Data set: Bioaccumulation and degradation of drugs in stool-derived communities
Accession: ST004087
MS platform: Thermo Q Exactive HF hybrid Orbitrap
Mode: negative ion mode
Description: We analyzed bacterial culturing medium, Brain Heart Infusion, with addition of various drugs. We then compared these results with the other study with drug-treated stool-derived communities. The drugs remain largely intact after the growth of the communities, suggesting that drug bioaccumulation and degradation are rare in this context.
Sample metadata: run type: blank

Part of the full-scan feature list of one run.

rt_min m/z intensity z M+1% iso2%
1.44 433.048 3.7e4 - - -
1.44 411.046 3.6e4 - - -
1.44 419.016 3.0e4 - - -
1.44 250.995 3.8e4 - - -
1.44 389.006 3.4e4 - - -
1.44 433.012 3.4e4 - - -
1.44 331.002 3.3e4 - - -
1.44 334.997 3.2e4 - - -
1.44 231.087 2.9e4 - - -
1.44 294.831 2.7e4 - - -
1.45 253.011 5.9e4 - - -
1.45 401.042 5.0e4 - - -
1.45 293.006 3.5e4 - - -
1.45 164.016 3.4e4 - - -
1.45 147.006 3.0e4 - - -
1.45 431.053 2.9e4 - - -
1.45 391.023 2.8e4 - - -
1.45 391.002 2.8e4 - - -
1.45 94.029 2.8e4 - - -
1.45 177.903 7.3e4 - - -
1.45 233.004 4.5e4 - - -
1.45 98.906 2.9e4 - - -
1.46 353.005 4.0e4 - - -
1.46 242.990 3.3e4 - - -
1.46 194.082 2.7e4 - - -
1.46 152.035 2.5e4 - - -
1.46 221.024 5.5e4 - - -
1.46 142.928 4.9e4 - - -
1.46 461.044 3.4e4 - - -
1.46 463.022 3.4e4 - - -
1.46 469.030 3.4e4 - - -
1.47 301.048 4.4e4 - - -
1.47 200.092 3.1e4 - - -
1.47 252.994 3.1e4 - - -
1.47 385.012 3.1e4 - - -
1.48 299.077 5.3e4 - - -
1.48 170.944 5.1e4 - - -
1.48 106.040 4.5e4 - - -
1.48 415.041 3.1e4 - - -
1.48 467.034 2.7e4 - - -
1.48 427.022 2.5e4 - - -
1.48 82.040 2.4e4 - - -
1.48 335.891 1.5e5 - - -
1.48 339.200 1.3e5 - - -
1.48 112.981 1.1e5 - - -
1.48 132.923 8.5e4 - - -
1.48 90.987 8.5e4 - - -
1.48 145.086 5.7e4 - - -
1.48 109.010 4.7e4 - - -
1.48 429.037 4.6e4 - - -
1.48 327.027 4.0e4 - - -
1.48 417.037 3.9e4 - - -
1.48 119.024 3.6e4 - - -
1.48 289.886 3.4e4 - - -
1.48 409.050 3.3e4 - - -
1.48 297.018 3.3e4 - - -
1.48 100.914 3.0e4 - - -
1.48 339.027 2.8e4 - - -
1.48 333.054 2.8e4 - - -
1.48 100.953 2.6e4 - - -
1.48 463.041 2.4e4 - - -
1.49 325.184 1.9e5 1 24 -
1.49 92.995 1.7e5 - - -
1.49 211.000 6.6e4 - - -
1.49 231.007 4.8e4 - - -
1.49 296.999 4.2e4 - - -
1.49 295.021 4.0e4 - - -
1.49 345.018 3.9e4 - - -
1.49 383.051 3.7e4 - - -
1.49 151.001 3.7e4 - - -
1.49 202.928 3.5e4 - - -
1.49 609.558 3.3e4 - - -
1.49 479.034 3.2e4 - - -
1.49 417.019 3.2e4 - - -
1.49 439.040 2.7e4 - - -
1.49 233.024 3.7e4 - - -
1.49 399.046 3.6e4 - - -
1.49 401.006 3.6e4 - - -
1.49 148.021 3.4e4 - - -
1.49 333.001 3.1e4 - - -
1.49 198.018 2.9e4 - - -
1.49 77.004 2.9e4 - - -
1.49 142.992 2.6e4 - - -
1.50 188.997 1.0e5 - - -
1.50 279.008 5.3e4 - - -
1.50 401.025 5.0e4 - - -
1.50 221.082 4.5e4 - - -
1.50 295.041 3.9e4 - - -
1.50 449.043 3.9e4 - - -
1.50 411.046 3.6e4 - - -
1.50 139.000 3.5e4 - - -
1.50 164.996 3.2e4 - - -
1.50 340.203 2.8e4 - - -
1.50 405.017 4.9e4 - - -
1.50 269.042 4.8e4 - - -
1.50 431.016 3.6e4 - - -
1.50 375.010 3.5e4 - - -
1.50 389.025 2.9e4 - - -
1.50 327.859 2.6e4 - - -
1.50 186.077 2.5e4 - - -
